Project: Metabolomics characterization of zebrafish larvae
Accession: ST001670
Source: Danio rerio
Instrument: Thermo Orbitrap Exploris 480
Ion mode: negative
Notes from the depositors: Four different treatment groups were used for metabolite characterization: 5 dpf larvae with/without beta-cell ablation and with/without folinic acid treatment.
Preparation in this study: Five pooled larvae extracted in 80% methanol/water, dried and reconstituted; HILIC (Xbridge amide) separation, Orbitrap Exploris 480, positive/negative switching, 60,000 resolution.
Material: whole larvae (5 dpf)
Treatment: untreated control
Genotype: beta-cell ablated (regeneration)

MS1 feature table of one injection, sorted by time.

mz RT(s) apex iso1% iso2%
771.517 147 8.8e4 - -
333.207 147 8.7e4 - -
313.011 147 8.3e4 - -
784.634 147 7.8e4 - -
301.092 147 7.8e4 - -
197.082 147 7.4e4 - -
426.217 147 7.2e4 - -
158.939 147 7.1e4 - -
438.198 147 7.1e4 - -
114.936 147 6.9e4 - -
327.959 147 6.8e4 - -
285.134 147 6.8e4 - -
209.082 147 6.7e4 - -
194.989 147 6.5e4 - -
320.018 147 6.1e4 - -
679.299 147 6.0e4 - -
830.611 147 5.7e4 - -
206.155 147 1.2e5 - -
201.113 147 9.8e4 - -
313.166 147 9.2e4 - -
357.222 147 7.0e4 - -
281.097 148 1.6e5 - -
395.207 148 7.9e4 - -
311.071 149 5.5e5 - -
498.290 149 3.4e5 35 -
425.182 149 2.5e5 - -
281.060 149 2.3e5 - -
362.164 149 2.3e5 - -
257.103 149 1.9e5 - -
780.482 149 1.8e5 70 -
327.218 149 1.7e5 - -
270.208 149 1.5e5 - -
407.274 149 1.4e5 - -
279.042 149 1.2e5 - -
373.187 149 1.1e5 - -
433.289 149 1.1e5 - -
315.099 149 1.0e5 - -
343.213 149 9.6e4 - -
284.035 149 9.4e4 - -
363.991 149 8.6e4 - -
200.986 149 7.7e4 - -
363.202 149 7.6e4 - -
489.192 149 7.2e4 - -
179.038 149 6.5e4 - -
224.803 149 6.5e4 - -
244.986 149 6.1e4 - -
409.236 149 5.8e4 - -
215.165 149 6.6e5 13 -
214.029 149 6.2e5 16 5
152.033 149 5.9e5 - -
92.051 149 2.2e5 - -
163.986 149 1.9e5 - -
272.060 149 1.9e5 - -
505.187 149 1.7e5 39 -
118.043 149 1.7e5 - -
250.959 149 1.4e5 - -
211.055 149 1.2e5 - -
770.627 149 1.2e5 - -
153.025 149 9.4e4 - -
643.089 149 7.1e4 - -
150.042 149 6.1e4 - -
174.982 149 5.7e4 - -
152.030 150 3.8e5 - -
189.007 150 2.5e5 - -
360.149 150 8.5e4 - -
790.502 150 8.0e4 - -
255.224 150 7.7e4 - -
771.630 151 1.7e5 - -
286.130 151 1.0e5 - -
198.034 151 8.2e4 - -
168.103 151 6.7e5 11 -
271.192 151 3.0e5 - -
173.118 151 2.9e5 - -
255.081 151 2.2e5 - -
302.071 151 1.7e5 - -
317.161 151 1.3e5 - -
425.167 151 9.5e4 - -
322.978 151 9.2e4 - -
96.960 151 8.5e4 - -
408.178 151 8.4e4 - -
288.128 151 6.6e4 - -
362.172 152 3.1e5 - -
340.104 152 8.7e4 - -
230.983 152 7.0e4 - -
327.233 153 8.6e4 - -
304.159 153 8.5e4 - -
110.000 153 7.7e4 - -
278.143 153 6.5e4 - -
405.178 153 1.1e5 - -
300.145 153 6.9e4 - -
98.059 153 6.8e4 - -
271.119 153 5.9e4 - -
95.057 153 5.8e4 - -
356.074 154 5.1e5 - -
292.123 154 4.9e5 13 -
172.958 154 4.1e5 - -
435.305 154 4.1e5 28 -
772.633 154 3.0e5 - -
269.082 154 2.7e5 - -
238.076 154 2.6e5 - -
267.081 154 2.6e5 - -
297.280 154 2.5e5 17 -
194.906 154 2.4e5 - -
120.057 154 2.4e5 - -
161.489 154 2.2e5 - -
259.155 154 2.0e5 - -
221.039 154 1.6e5 - -
256.192 154 1.5e5 - -
287.223 154 1.5e5 - -
809.515 154 1.4e5 - -
258.992 154 1.4e5 - -
334.133 154 1.4e5 - -
122.976 154 1.3e5 - -
97.948 154 1.2e5 - -
404.916 154 1.1e5 - -
329.176 154 1.1e5 - -
185.082 154 1.0e5 - -
400.180 154 1.0e5 - -
244.028 154 9.4e4 - -
545.279 154 9.2e4 - -
199.007 154 8.9e4 - -
188.952 154 8.7e4 - -
313.148 154 8.6e4 - -
329.233 154 8.6e4 - -
163.076 154 8.5e4 - -
253.027 154 8.4e4 - -
267.090 154 8.4e4 - -
199.098 154 8.3e4 - -
306.102 154 8.1e4 - -
303.145 154 7.9e4 - -
303.181 154 7.8e4 - -
196.994 154 7.4e4 - -
228.132 154 6.8e4 - -
331.176 154 6.6e4 - -
368.175 154 6.5e4 - -
295.228 154 6.3e4 - -
218.963 154 6.2e4 - -
299.150 154 6.0e4 - -
271.155 154 5.9e4 - -
79.030 155 4.8e5 - -
185.118 155 3.1e5 - -
209.045 155 1.4e5 - -
273.008 155 1.4e5 - -
236.105 155 1.1e5 - -
123.902 155 4.6e5 - -
398.076 155 3.7e5 - -
397.187 155 2.2e5 - -
227.794 155 8.6e4 - -
223.798 156 4.8e5 - -
132.868 156 3.8e5 - -
808.509 156 3.8e5 - -
221.800 156 3.3e5 - -
134.865 156 3.1e5 - -
869.517 156 3.1e5 52 -
202.546 156 3.0e5 - -
225.796 156 2.9e5 - -
313.079 156 2.8e5 - -
820.513 156 2.4e5 48 -
125.900 156 2.2e5 17 -
126.031 156 2.2e5 - -
159.030 156 1.7e5 - -
239.966 156 1.6e5 - -
372.275 156 1.4e5 - -
181.062 156 1.4e5 - -
164.047 156 1.3e5 - -
895.534 156 1.3e5 51 -
136.863 156 1.2e5 - -
454.103 156 1.2e5 - -
304.117 156 1.1e5 - -
222.023 156 1.0e5 - -
98.171 156 1.0e5 - -
337.035 156 8.3e4 - -
312.987 156 8.0e4 - -
195.066 156 7.1e4 - -
396.061 156 7.1e4 - -
195.078 156 6.9e4 - -
149.994 156 6.3e4 - -
831.502 156 6.3e4 - -
398.291 156 6.1e4 - -
173.082 156 5.9e4 - -
269.103 156 5.9e4 - -
406.100 156 5.8e4 - -
71.014 157 1.6e5 - -
115.076 157 1.1e5 - -
547.295 158 5.1e5 43 -
379.015 158 3.8e5 - -
213.113 158 3.8e5 12 -
201.150 158 3.5e5 11 -
446.096 158 2.2e5 27 -
241.964 158 6.7e4 - -
178.062 158 6.6e4 - -
257.176 158 6.3e5 16 -
288.929 158 5.1e5 14 -
89.024 158 4.2e5 - -
227.129 158 3.7e5 - -
214.833 158 3.5e5 - -
212.835 158 2.7e5 - -
375.039 158 2.6e5 17 -
216.830 158 1.3e5 - -
241.056 158 7.5e4 - -
188.065 158 7.5e4 - -
303.018 158 6.1e4 - -
218.013 158 6.1e4 - -
117.019 159 5.2e5 - -
786.649 159 2.6e5 - -
785.645 159 1.3e5 - -
748.523 159 1.2e5 - -
350.164 159 1.1e5 - -
206.034 159 1.0e5 - -
98.283 159 7.6e4 - -
175.025 159 6.3e4 - -
385.065 160 2.6e5 - -
161.009 160 2.3e5 - -
245.139 160 2.0e5 - -
154.087 160 9.4e4 - -
338.164 160 8.3e4 - -
535.197 160 6.6e4 - -
427.176 160 5.9e4 - -
200.002 160 2.1e5 - -
170.057 160 1.9e5 - -
287.198 160 1.7e5 - -
231.992 160 1.2e5 - -
290.197 160 9.9e4 - -
252.091 160 8.0e4 - -
171.848 161 6.3e5 - -
220.767 161 6.3e5 - -
268.930 161 5.8e5 - -
270.928 161 5.7e5 9 -
222.017 161 5.5e5 - -
313.696 161 5.2e5 - -
225.017 161 2.2e5 - -
315.181 161 1.9e5 - -
375.112 161 1.8e5 - -
260.936 161 1.6e5 - -
249.983 161 1.6e5 - -
251.981 161 1.5e5 - -
454.328 161 1.2e5 - -
181.842 161 9.6e4 - -
187.061 161 9.6e4 - -
280.122 161 9.5e4 - -
289.166 161 7.9e4 - -
239.033 161 7.3e4 - -
230.960 161 6.7e4 - -
232.958 161 6.0e4 - -
427.097 161 6.0e4 - -
159.103 162 5.2e5 8 -
311.698 162 4.9e5 - -
787.652 162 3.8e5 - -
225.008 162 3.5e5 - -
303.681 162 3.4e5 - -
301.683 162 3.1e5 - -
859.532 162 2.8e5 69 -
226.761 162 2.6e5 - -
747.519 162 2.4e5 - -
315.694 162 2.4e5 - -
309.700 162 1.9e5 - -
305.679 162 1.9e5 - -
229.108 162 1.8e5 - -
196.998 162 1.7e5 - -
98.172 162 1.6e5 - -
393.007 162 1.4e5 - -
290.143 162 1.4e5 - -
258.938 162 1.4e5 - -
325.083 162 1.3e5 - -
201.040 162 1.2e5 - -
333.192 162 1.1e5 - -
348.148 162 1.1e5 - -
871.531 162 1.1e5 44 -
391.285 162 1.1e5 - -
179.844 162 1.1e5 - -
431.229 162 1.0e5 - -
384.185 162 7.6e4 - -
429.095 162 6.7e4 - -
815.674 162 6.3e4 - -
401.161 162 2.8e5 30 -
92.727 162 1.2e5 - -
409.117 162 1.0e5 - -
384.102 162 7.5e4 - -
135.042 162 6.4e4 - -
255.961 162 5.8e4 - -
336.149 163 2.5e5 - -
167.028 163 1.9e5 - -
411.114 163 1.1e5 - -
278.107 163 1.1e5 - -
519.260 163 1.1e5 - -
238.018 163 6.1e4 - -
167.035 164 4.9e5 8 -
114.936 164 3.7e5 - -
187.134 164 2.9e5 - -
216.981 164 2.7e5 - -
266.933 164 2.5e5 - -
264.935 164 2.3e5 - -
397.114 164 2.2e5 - -
507.202 164 2.1e5 33 -
183.502 164 1.6e5 - -
387.145 164 1.4e5 - -
226.021 164 1.4e5 - -
334.133 164 1.2e5 - -
322.133 164 1.2e5 - -
301.166 164 1.2e5 - -
292.094 164 1.2e5 - -
296.962 164 1.1e5 - -
392.084 164 1.0e5 - -
298.960 164 8.5e4 - -
285.134 164 6.5e4 - -
520.206 164 6.5e4 - -
195.539 164 5.5e5 15 -
117.092 165 1.6e5 - -
189.077 165 1.6e5 - -
310.097 165 1.4e5 - -
165.056 165 1.1e5 - -
123.045 165 6.2e4 - -
258.782 166 4.9e5 - -
260.780 166 3.0e5 - -
256.784 166 2.6e5 - -
184.001 166 2.5e5 - -
519.202 166 2.3e5 - -
329.233 166 2.1e5 - -
247.003 166 1.9e5 - -
187.098 166 1.5e5 - -
153.086 166 1.5e5 - -
155.108 166 1.2e5 - -
313.050 166 9.8e4 - -
215.092 166 9.7e4 - -
347.208 166 9.2e4 - -
288.128 166 9.0e4 - -
270.117 166 7.3e4 - -
92.838 166 7.0e4 - -
332.117 166 6.9e4 - -
243.087 166 6.5e4 - -
340.143 166 5.9e4 - -
368.011 166 5.8e4 - -
261.008 166 5.8e5 - -
79.030 166 4.3e5 - -
186.067 166 2.0e5 - -
311.071 166 1.9e5 - -
286.969 166 1.6e5 - -
188.002 166 1.3e5 - -
316.991 166 1.2e5 - -
211.134 166 6.5e4 - -
326.270 167 5.5e5 28 -
193.051 167 5.4e5 - -
183.103 167 4.7e5 - -
265.110 167 2.6e5 18 -
145.087 167 2.3e5 - -
192.034 167 2.2e5 - -
224.060 167 2.0e5 - -
273.053 167 1.7e5 - -
127.004 167 1.6e5 - -
241.108 167 1.5e5 - -
537.213 167 1.4e5 - -
143.979 167 1.3e5 - -
143.483 167 1.2e5 - -
298.941 167 1.2e5 - -
197.082 167 1.2e5 - -
287.150 167 1.0e5 - -
545.279 167 1.0e5 - -
310.133 167 9.2e4 - -
245.176 167 9.2e4 - -
200.031 167 9.1e4 - -
225.113 167 7.8e4 - -
216.124 167 7.7e4 - -
329.270 167 7.2e4 - -
138.050 167 6.5e4 - -
315.145 167 6.2e4 - -
493.244 167 6.0e4 - -
267.748 168 4.7e5 - -
475.066 168 3.7e5 - -
265.978 168 3.6e5 - -
214.833 168 3.5e5 - -
212.835 168 3.3e5 - -
309.280 168 2.8e5 27 -
165.019 168 2.6e5 - -
319.140 168 2.5e5 - -
300.156 168 2.3e5 - -
265.750 168 2.2e5 - -
180.813 168 2.2e5 - -
250.075 168 1.9e5 - -
170.082 168 1.7e5 - -
112.015 168 1.4e5 - -
550.279 168 1.2e5 - -
146.908 168 1.1e5 - -
205.867 168 1.1e5 - -
216.088 168 1.1e5 - -
182.004 168 1.0e5 - -
375.202 168 8.5e4 - -
379.252 168 8.3e4 - -
216.012 168 8.1e4 - -
391.198 168 7.9e4 - -
419.228 168 7.5e4 - -
147.947 168 6.7e4 - -
473.276 168 6.3e4 - -
221.862 168 6.0e4 - -
178.815 168 4.8e5 - -
265.075 168 4.3e5 - -
204.067 168 4.2e5 - -
215.020 168 4.2e5 - -
222.029 168 4.1e5 - -
269.746 168 3.7e5 - -
399.145 168 3.6e5 - -
